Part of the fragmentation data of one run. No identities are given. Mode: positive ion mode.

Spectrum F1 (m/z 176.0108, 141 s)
72.9867 6
78.9966 23
88.9812 4
97.0074 56
106.9915 96
116.9760 74
120.0232 7
125.0020 100
130.0075 10
143.0121 5
148.0179 47
152.9960 4
158.0027 5
176.0128 8

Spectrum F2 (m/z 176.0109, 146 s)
72.9859 6
78.9967 24
88.9817 5
97.0074 55
106.9915 99
116.9758 71
120.0226 8
125.0019 100
130.0073 9
134.9867 4
143.0125 5
148.0180 45
152.9965 6
176.0121 7

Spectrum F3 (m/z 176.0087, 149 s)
78.9966 26
88.9810 5
97.0075 57
97.9684 4
106.9916 100
116.9757 80
120.0231 11
125.0021 100
130.0072 11
134.9867 5
143.0125 6
148.0177 40
152.9969 6

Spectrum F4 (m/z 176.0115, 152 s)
72.9858 8
78.9965 31
97.0076 68
106.9917 97
116.9759 78
120.0237 10
125.0022 100
130.0074 11
134.9864 6
143.0118 5
148.0182 43
152.9973 8
158.0026 7
176.0134 6

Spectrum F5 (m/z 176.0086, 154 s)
72.9858 8
78.9967 27
88.9806 5
97.0076 62
106.9915 97
116.9758 86
120.0235 9
125.0022 100
130.0083 9
134.9867 5
143.0129 4
148.0184 40
152.9971 6
158.0025 6

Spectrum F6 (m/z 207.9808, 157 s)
69.0692 23
83.0488 20
84.9586 25
91.0549 19
93.0694 21
95.0850 21
115.0386 28
123.0800 100
138.9633 27
138.9908 21
156.9739 33
166.9593 27
174.9848 39
184.9692 68

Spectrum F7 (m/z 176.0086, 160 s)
72.9861 4
78.9968 26
88.9811 6
97.0072 66
106.9913 100
116.9759 72
120.0229 10
125.0018 88
130.0075 7
134.9868 6
148.0182 38
152.9973 6
158.0027 5

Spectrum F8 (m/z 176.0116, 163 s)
63.0018 6
72.9862 6
78.9967 24
88.9813 6
97.0074 72
106.9916 96
116.9758 84
120.0239 11
125.0022 100
130.0072 10
148.0183 39
152.9974 8
158.0027 6
176.0134 12

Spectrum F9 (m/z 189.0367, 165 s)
68.9965 54
84.9599 26
101.0220 10
102.9977 11
113.0228 10
115.0385 100
121.0082 11
130.9926 15
138.9912 26
139.0186 9
143.0328 14
149.0022 17
149.9397 9
167.0125 14

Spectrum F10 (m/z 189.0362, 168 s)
68.9968 58
84.9591 26
101.0223 9
115.0385 100
121.0074 14
121.0279 9
130.9916 10
131.9305 16
138.9902 14
139.0184 14
143.0331 17
149.0217 17
162.0079 9
167.0129 17

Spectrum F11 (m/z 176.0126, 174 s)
72.9856 5
78.9966 26
88.9810 7
97.0074 60
106.9916 100
116.9760 79
120.0230 8
125.0019 89
130.0075 10
134.9867 5
148.0182 35
152.9970 6
158.0025 5
176.0128 7

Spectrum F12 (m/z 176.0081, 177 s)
72.9865 7
78.9967 28
88.9811 9
97.0074 68
106.9916 100
116.9759 84
120.0234 11
125.0021 95
130.0074 10
148.0182 42
152.9971 6
158.0032 4

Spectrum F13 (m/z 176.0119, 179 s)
72.9861 7
78.9969 27
88.9816 7
97.0076 66
106.9916 100
116.9759 72
120.0234 7
125.0022 100
130.0074 11
143.0124 6
148.0183 36
152.9975 9
158.0031 6
176.0132 9

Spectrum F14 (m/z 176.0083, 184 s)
63.0016 6
72.9860 9
78.9965 29
97.0074 83
106.9916 100
116.9758 82
120.0236 12
125.0024 92
130.0076 13
134.9868 7
143.0134 6
148.0186 47
152.9964 9
158.0023 6

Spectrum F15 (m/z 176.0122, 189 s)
72.9865 6
78.9967 25
88.9813 5
97.0075 70
106.9916 96
116.9758 72
120.0232 10
125.0021 100
130.0073 10
143.0126 6
148.0178 37
152.9973 9
158.0029 5
176.0139 6

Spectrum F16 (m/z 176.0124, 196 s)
72.9861 5
78.9967 26
88.9813 6
97.0076 55
106.9914 100
116.9758 78
120.0237 9
125.0023 80
130.0070 10
143.0127 6
148.0180 41
152.9971 8
158.0016 6
176.0132 7

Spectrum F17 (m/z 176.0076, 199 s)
72.9857 5
78.9964 22
88.9815 5
97.0075 62
106.9914 94
116.9758 80
120.0234 8
125.0023 100
130.0076 10
134.9862 6
148.0183 40
152.9970 6
158.0026 5

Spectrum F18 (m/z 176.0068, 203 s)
72.9862 5
78.9965 26
88.9808 6
97.0074 74
106.9916 100
116.9758 81
120.0233 7
125.0022 96
130.0072 12
134.9865 5
143.0123 6
148.0181 46
152.9964 6
158.0029 6

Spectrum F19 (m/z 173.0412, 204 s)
78.9966 26
85.0277 16
88.9813 7
97.0074 55
106.9916 53
113.0229 12
116.9758 53
120.0232 21
125.0022 100
130.0071 21
143.0121 7
146.0297 9
148.0180 48
150.0132 11

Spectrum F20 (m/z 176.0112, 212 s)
63.0018 6
72.9856 7
78.9966 25
97.0075 74
106.9916 100
116.9759 85
120.0232 7
125.0022 96
130.0073 11
134.9862 8
148.0182 38
152.9974 7
158.0025 9
176.0131 8

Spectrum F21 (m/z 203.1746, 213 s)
69.0694 36
81.0694 64
93.0696 23
97.9684 24
105.0693 53
109.1008 37
119.0847 37
121.1008 46
133.1009 41
145.1007 25
147.1165 100
161.1312 29
184.9688 60
203.1783 30

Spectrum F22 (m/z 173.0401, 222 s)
78.9967 26
85.0282 30
88.9822 10
97.0073 70
106.9917 88
113.0227 40
114.0304 15
116.9755 59
120.0236 24
125.0023 100
130.0071 16
143.0121 10
148.0180 53
152.9964 11

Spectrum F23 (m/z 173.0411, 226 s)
78.9969 29
85.0286 23
88.9808 16
97.0073 62
106.9917 76
113.0230 39
114.0307 16
116.9761 52
120.0237 14
125.0015 100
130.0073 16
143.0122 8
148.0180 36
150.0131 10

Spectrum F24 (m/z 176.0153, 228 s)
72.9860 5
78.9967 29
88.9808 5
97.0074 67
106.9916 100
116.9756 87
120.0236 6
125.0022 92
130.0072 9
143.0123 7
148.0178 37
152.9967 6
158.0030 7
176.0128 7

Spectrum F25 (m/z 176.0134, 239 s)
63.0018 6
72.9861 6
78.9968 25
88.9814 5
97.0075 62
106.9916 100
116.9760 76
120.0229 8
125.0021 88
130.0075 11
148.0180 33
152.9979 6
158.0018 5
176.0125 5

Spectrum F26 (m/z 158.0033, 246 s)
56.9643 100
58.0649 52
72.0796 16
85.0671 13
97.0088 20
97.0295 14
97.9689 21
106.9917 19
108.9583 15
116.9756 23
125.0028 28
131.9741 33
138.9915 47
148.0193 17

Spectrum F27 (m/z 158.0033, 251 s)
55.0538 12
56.9644 63
58.0646 100
72.0801 11
84.9593 17
97.0074 30
97.9691 12
108.9581 13
115.0387 13
120.0244 11
125.0018 19
126.9678 16
131.9752 16
156.0801 9

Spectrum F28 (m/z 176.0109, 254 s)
72.9861 6
78.9968 26
88.9810 6
97.0075 49
106.9916 100
116.9759 74
120.0233 7
125.0022 83
130.0074 11
134.9869 5
148.0182 36
152.9965 6
158.0023 5
176.0133 8

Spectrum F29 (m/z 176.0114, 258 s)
72.9861 6
78.9968 23
88.9814 8
97.0074 67
106.9916 100
116.9761 82
120.0235 9
125.0022 93
130.0073 10
143.0127 6
148.0183 46
152.9967 7
158.0026 8
176.0135 9

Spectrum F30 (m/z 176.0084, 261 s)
63.0018 5
72.9867 5
78.9971 30
88.9812 6
97.0077 67
106.9918 100
116.9760 82
120.0243 11
125.0028 88
130.0078 10
134.9862 7
148.0188 39
152.9969 6
158.0025 5

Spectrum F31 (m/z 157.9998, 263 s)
56.9646 100
57.0691 19
58.0650 63
72.0815 15
84.9602 16
85.0649 15
97.0072 36
97.9681 14
106.9917 16
123.1168 20
125.0027 33
131.9749 34
134.0121 19
156.0819 19

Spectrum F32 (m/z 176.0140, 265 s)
63.0018 6
72.9866 6
78.9970 28
88.9811 7
97.0076 64
106.9916 100
116.9760 93
120.0235 8
125.0022 98
130.0077 10
148.0181 36
152.9966 7
158.0026 5
176.0130 8

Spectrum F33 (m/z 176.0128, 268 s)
63.0018 5
72.9861 5
78.9968 26
88.9811 5
97.0076 46
106.9917 100
116.9760 70
120.0232 6
125.0024 81
130.0078 9
134.9870 5
148.0184 34
158.0022 5
176.0141 7

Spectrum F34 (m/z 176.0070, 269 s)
72.9861 9
78.9969 21
88.9810 7
97.0074 64
106.9916 100
116.9758 93
120.0234 7
125.0023 91
130.0080 12
134.9859 6
148.0181 35
152.9975 6
158.0027 5

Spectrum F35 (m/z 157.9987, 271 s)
56.9646 83
58.0648 100
85.0652 23
97.0070 39
97.9692 30
106.9914 20
116.9764 16
120.0227 20
123.1161 16
125.0026 57
126.9692 19
131.9744 29
134.0120 28
156.0806 20

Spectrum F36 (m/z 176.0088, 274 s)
63.0018 4
72.9859 8
78.9967 27
88.9810 6
97.0075 65
106.9915 100
116.9759 83
120.0232 7
125.0023 87
130.0078 12
134.9859 6
148.0181 46
152.9967 6
158.0028 4

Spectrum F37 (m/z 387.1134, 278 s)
250.0837 8
280.0964 19
294.0746 17
295.1080 11
296.0914 9
306.0760 17
314.1019 13
324.0852 59
341.1129 100
342.1157 25
352.0819 19
361.2151 9
363.2319 14
370.0920 47

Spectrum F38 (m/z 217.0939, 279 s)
97.0078 20
105.0693 7
106.9919 68
116.9764 77
121.1017 8
125.0023 84
133.9262 10
144.0805 65
148.0183 31
151.0170 7
152.9961 8
158.0031 91
169.0129 40
176.0131 100

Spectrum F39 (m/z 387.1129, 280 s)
278.0812 9
280.0977 12
294.0774 14
295.1087 9
297.1231 9
306.0765 19
312.0858 8
313.1184 8
314.1029 9
324.0870 34
341.1130 100
342.1169 17
352.0798 13
370.0925 28

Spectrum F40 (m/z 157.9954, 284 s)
56.9640 100
58.0651 75
69.0325 13
78.9973 16
84.9593 13
97.0070 19
97.9675 13
102.0907 14
113.9639 23
116.9761 38
120.0230 21
125.0016 55
131.9738 22
156.0809 37

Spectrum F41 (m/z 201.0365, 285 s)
81.0695 9
97.0070 20
97.9691 8
105.0697 12
106.9915 71
116.9759 62
125.0020 85
147.1174 15
148.0186 21
158.0027 25
161.1322 8
169.0130 100
170.0161 9
176.0132 30

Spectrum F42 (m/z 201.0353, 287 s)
78.9972 9
81.0698 7
97.0074 16
105.0697 9
106.9917 75
116.9759 54
125.0023 77
133.1015 9
147.1166 11
148.0181 20
158.0026 27
169.0133 100
170.0165 7
176.0131 22

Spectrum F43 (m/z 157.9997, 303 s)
55.0539 15
56.9642 100
58.0648 97
67.0538 17
97.0075 65
106.9918 15
113.9631 15
116.9755 26
120.0246 15
123.1169 14
125.0030 51
131.9742 19
148.0191 21
156.0814 46

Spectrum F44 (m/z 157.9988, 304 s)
56.9645 100
58.0645 74
67.0532 15
69.0329 15
81.0696 20
95.0856 41
97.0075 33
97.9907 25
106.9912 35
115.9654 16
116.9773 26
125.0024 42
134.0122 21
144.0908 16

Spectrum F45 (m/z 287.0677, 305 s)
123.1170 17
168.0801 19
180.0799 58
196.0780 26
208.0734 16
212.0708 16
214.0857 31
223.0869 20
224.0702 100
225.0735 37
241.0966 74
252.0656 42
255.0475 34
270.0753 23

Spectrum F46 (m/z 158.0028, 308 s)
56.9644 100
58.0648 75
69.0703 13
97.0080 37
97.9930 11
106.9920 25
125.0023 44
131.9734 12
134.0140 13
143.0732 25
144.0919 13
148.0186 12
156.0807 32
156.1750 13

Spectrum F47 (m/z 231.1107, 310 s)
79.0545 5
85.0276 6
97.9687 7
113.0218 5
115.0384 8
131.9751 6
143.0735 10
144.0803 9
157.0894 7
158.0958 100
159.0998 12
159.1159 6
165.0156 4
182.9529 9

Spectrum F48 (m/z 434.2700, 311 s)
236.1494 7
416.2643 100
417.2687 20
432.2602 12
434.2743 41

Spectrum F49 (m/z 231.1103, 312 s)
74.0236 7
97.9685 5
131.0857 6
143.0730 5
144.0805 13
157.0892 5
158.0966 100
159.0990 12
159.1165 8
171.0291 7
181.9502 6
183.0947 6
209.0053 6
212.1182 6

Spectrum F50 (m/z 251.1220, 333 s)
46.0653 42
59.0492 64
81.0717 74
93.0705 42
107.0865 43
115.0397 72
121.1009 49
131.0856 41
133.0998 55
135.1171 44
143.0340 64
161.0953 50
184.9689 100
229.0293 64

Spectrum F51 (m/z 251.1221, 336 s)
46.0644 32
59.0489 97
93.0693 36
95.0857 34
105.0695 29
107.0848 26
133.1014 34
143.0334 34
149.1313 40
161.0958 27
184.9696 37
189.1639 36
229.0282 30
251.1254 100

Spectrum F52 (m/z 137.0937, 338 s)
55.0544 30
56.9646 33
67.0544 53
71.0289 26
79.0536 38
80.0340 99
81.0326 39
89.0396 24
90.0391 23
91.0543 69
94.0450 100
95.0480 43
107.0854 24
137.0957 34

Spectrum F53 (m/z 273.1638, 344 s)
81.0698 4
95.0841 4
109.1007 7
115.0393 5
128.9507 5
143.0339 3
146.9603 5
158.9617 3
171.0277 4
172.0367 4
187.0614 4
234.9509 8
271.1528 10
273.1677 100

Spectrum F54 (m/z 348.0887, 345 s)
98.9839 4
183.0290 16
193.0133 18
209.0450 5
211.0233 32
221.0081 100
222.0119 14
225.0402 4
253.0348 41
254.0369 8
257.0666 8
267.0515 4
309.1679 6

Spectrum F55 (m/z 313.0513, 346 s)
127.0394 15
137.0239 9
155.0339 45
165.0181 44
169.0497 9
181.0493 9
183.0293 36
186.1483 15
193.0134 100
194.0182 14
209.0436 8
211.0247 20
221.0085 98
222.0117 10

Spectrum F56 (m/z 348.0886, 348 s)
155.0341 6
181.0501 5
183.0295 17
193.0138 20
197.0440 5
209.0444 6
211.0242 28
221.0084 100
222.0110 6
253.0347 37
257.0667 9
267.0493 5
309.1681 5
329.1141 5

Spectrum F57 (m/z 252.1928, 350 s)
59.0492 27
69.0697 25
95.0861 26
119.0850 24
121.0643 24
121.1017 38
133.1010 23
165.0905 43
175.1486 68
179.1070 37
217.1596 27
235.1696 100
236.1731 30
252.1958 33

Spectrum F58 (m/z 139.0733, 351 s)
56.9648 28
57.0323 7
67.0538 22
69.0331 20
69.0695 8
71.0494 33
81.0698 8
83.0854 7
91.0541 10
97.0285 100
98.9839 24
111.0817 7
118.0354 12
126.9676 9

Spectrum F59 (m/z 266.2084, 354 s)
95.0860 18
119.0859 18
121.1011 18
133.1010 14
152.1441 27
165.0911 14
175.1481 32
179.1067 16
184.9694 23
217.1577 18
235.1699 41
264.1960 42
264.2323 17
266.2119 100

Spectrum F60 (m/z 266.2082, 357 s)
81.0699 22
95.0856 30
119.0858 23
121.1011 19
133.1011 19
147.1167 22
175.1481 28
179.1066 16
184.9694 29
203.1793 18
235.1699 42
264.1964 43
264.2323 49
266.2115 100

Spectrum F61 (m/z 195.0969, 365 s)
79.0541 14
81.0698 14
91.0545 19
93.0704 14
105.0694 23
107.0858 39
113.9633 47
131.9740 44
133.1010 100
135.0431 20
135.1161 34
154.9895 18
161.0954 34
179.1065 63

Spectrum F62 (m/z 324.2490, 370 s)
58.0648 15
59.0490 100
67.0539 15
69.0695 16
81.0701 33
93.0709 18
98.9845 50
107.0854 23
119.0858 19
121.1015 24
145.1010 23
175.1479 18
235.1690 23
324.2519 32

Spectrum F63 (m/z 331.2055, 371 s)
46.0646 2
69.0696 2
98.9840 10
100.1118 4
107.0857 3
146.1171 4
149.0228 6
161.1337 2
289.1407 3
291.1555 6
293.1355 3
307.1703 2
329.1954 7
331.2094 100

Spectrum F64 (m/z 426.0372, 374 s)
71.0851 7
81.0697 7
194.1048 10
246.9611 100
247.9649 11
426.0423 47

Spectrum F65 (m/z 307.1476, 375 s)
57.0695 7
59.0490 14
83.0860 5
91.0542 5
93.0703 5
95.0488 5
109.1017 9
115.0372 8
147.0793 7
147.1156 5
153.0908 5
235.1681 7
267.0509 5
307.1511 100

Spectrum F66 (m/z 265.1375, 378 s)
69.0692 43
81.0695 56
83.0854 29
95.0853 47
105.0697 52
107.0865 38
109.1012 37
119.0862 36
133.1009 39
145.1006 38
147.1169 34
166.9573 35
184.9693 100
207.9849 36

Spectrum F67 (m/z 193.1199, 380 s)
55.0540 48
71.0493 34
81.0693 37
91.0542 39
93.0706 45
105.0698 100
110.0084 39
119.0855 45
128.0205 34
131.9755 42
133.1014 100
135.0439 48
146.0300 51
147.1172 32

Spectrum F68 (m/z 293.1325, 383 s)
58.0654 16
70.0654 100
105.0697 18
119.0863 17
121.1002 15
131.0857 22
135.1178 20
145.1033 21
147.1175 18
159.1169 27
161.1326 17
175.1470 23
217.1577 16
235.1682 40

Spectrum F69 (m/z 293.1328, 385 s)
57.0703 30
69.0336 20
69.0693 21
70.0648 100
91.0545 24
95.0865 24
98.9845 21
105.0706 15
143.0872 16
148.1121 24
157.1015 20
159.1160 15
202.1501 16
293.1359 56

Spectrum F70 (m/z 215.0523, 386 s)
106.9922 14
116.9760 8
125.0019 15
148.0187 5
158.0027 10
176.0135 15
183.0289 100
184.0329 8

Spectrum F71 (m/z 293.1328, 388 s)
58.0647 28
69.0323 27
70.0649 71
91.0542 48
95.0851 24
98.9841 27
117.0703 44
133.1013 27
145.1015 23
148.1122 100
162.1292 24
202.1475 23
203.1545 26
293.1349 60

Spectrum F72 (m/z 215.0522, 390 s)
106.9918 10
116.9766 6
125.0025 12
158.0030 10
176.0135 10
183.0291 100
184.0332 8

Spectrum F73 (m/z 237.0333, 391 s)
81.0696 19
93.0702 15
107.0857 15
119.0853 18
133.1016 16
135.1167 25
159.1170 43
161.0966 25
161.1328 17
175.1481 16
179.1067 60
181.0862 17
197.1171 100
219.1388 15

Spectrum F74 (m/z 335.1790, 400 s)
81.0691 3
91.0558 4
93.0694 3
95.0860 5
105.0705 4
109.1016 5
119.0852 4
133.1014 3
143.0853 3
147.1153 3
157.1025 3
293.1362 4
293.1729 15
335.1836 100

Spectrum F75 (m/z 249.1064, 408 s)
81.0698 18
95.0859 26
105.0697 28
107.0856 22
119.0854 34
123.0801 20
133.1013 19
145.1011 34
147.1163 21
159.1167 18
161.1323 27
184.9696 25
207.1743 33
249.1096 100

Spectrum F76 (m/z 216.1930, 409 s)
55.0541 30
69.0698 38
81.0696 34
83.0851 26
93.0703 21
95.0849 36
106.9919 89
107.0855 22
116.9767 55
125.0024 100
148.0182 39
158.0028 92
176.0137 97
183.0291 35

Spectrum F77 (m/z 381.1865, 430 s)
125.0233 8
147.1164 8
149.0232 50
163.0388 13
173.1317 7
175.0392 21
189.0549 7
191.0340 12
203.0712 7
287.1649 14
297.1483 18
315.1593 100
316.1628 25
345.1695 24

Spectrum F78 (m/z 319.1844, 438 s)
55.0547 12
69.0700 12
81.0695 24
91.0550 23
93.0703 13
105.0700 15
109.1008 18
133.1015 15
145.1020 12
147.1168 14
159.1169 18
201.1644 23
277.1785 44
319.1886 100

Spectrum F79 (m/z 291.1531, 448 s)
81.0700 12
88.0762 11
93.0705 12
95.0858 11
105.0702 12
119.0851 12
121.0646 13
165.0910 22
175.1486 26
179.1079 11
199.1480 11
217.1588 19
235.1696 100
291.1571 68

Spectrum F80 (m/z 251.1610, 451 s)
69.0698 67
71.0489 51
81.0700 57
83.0856 66
93.0701 67
95.0856 68
105.0700 71
119.0855 77
121.1011 61
133.1012 44
147.0804 47
165.0911 63
175.1484 100
235.1699 58

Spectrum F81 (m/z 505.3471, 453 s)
165.0911 5
175.1485 7
217.1594 10
235.1698 100
236.1734 21

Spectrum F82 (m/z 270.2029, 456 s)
69.0697 13
81.0698 15
83.0858 13
93.0703 11
95.0858 22
119.0857 14
121.1014 16
165.0912 23
175.1483 30
179.1070 16
199.1484 11
217.1584 24
235.1696 100
236.1733 22

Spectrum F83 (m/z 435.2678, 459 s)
59.0491 5
83.0105 3
116.0751 4
199.0951 5
251.1253 3
293.1731 6
319.1883 6
337.1997 18
338.2034 3
403.2471 17
404.2483 3
417.2612 5
433.2568 13
435.2722 100

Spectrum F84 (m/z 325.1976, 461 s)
79.0541 16
81.0700 19
93.0702 43
107.0857 18
125.0597 39
131.0853 11
149.1326 81
150.1367 12
153.0547 100
171.0653 37
215.1068 31
233.1170 18
271.1694 23
289.1801 22

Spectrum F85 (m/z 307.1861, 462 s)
79.0543 14
81.0699 22
93.0699 39
95.0859 15
107.0856 24
109.1015 17
121.1012 17
131.0858 16
147.1178 15
149.1327 39
153.0548 100
187.1487 12
203.1798 11
307.1884 43

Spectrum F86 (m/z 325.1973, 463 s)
79.0542 20
81.0700 25
93.0704 47
107.0857 22
125.0597 44
131.0856 15
149.1328 77
153.0550 100
171.0658 38
215.1072 34
229.1233 13
233.1179 19
271.1702 28
289.1806 26

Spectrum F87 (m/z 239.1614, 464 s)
69.0698 79
81.0698 100
91.0543 49
93.0701 95
95.0858 61
105.0702 82
107.0855 73
119.0857 78
133.1014 65
145.1015 63
159.1171 58
161.1323 60
175.1484 78
203.1429 58

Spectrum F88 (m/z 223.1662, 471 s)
55.0540 30
81.0696 53
83.0491 100
93.0703 56
95.0853 48
97.0647 30
105.0698 36
107.0857 33
109.1012 28
119.0857 29
123.0804 34
148.0557 44
149.0231 30
157.0606 89

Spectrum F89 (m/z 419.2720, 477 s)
69.0695 1
81.0695 1
95.0862 1
109.1010 1
119.0855 1
133.1005 1
279.1593 1
359.1830 1
359.2192 1
401.2656 1
417.1883 1
417.2617 5
419.2773 100

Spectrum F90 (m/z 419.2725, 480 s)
81.0703 1
161.1331 1
251.1622 1
279.1574 1
301.1799 1
401.2674 1
417.1885 1
417.2626 4
419.2775 100

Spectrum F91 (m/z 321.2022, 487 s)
81.0699 47
93.0704 55
95.0856 30
105.0698 34
109.1012 44
119.0856 40
123.1166 33
145.1010 51
157.1012 33
159.1166 30
195.1018 65
201.1637 100
205.0857 39
219.1016 71

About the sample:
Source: Taonia atomaria
MS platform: LCMS q-TOF
Extract: methanol surface dip (5 s)
Material: thallus surface
Data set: Taonia atomaria intrathallE project LCMS pos
Repository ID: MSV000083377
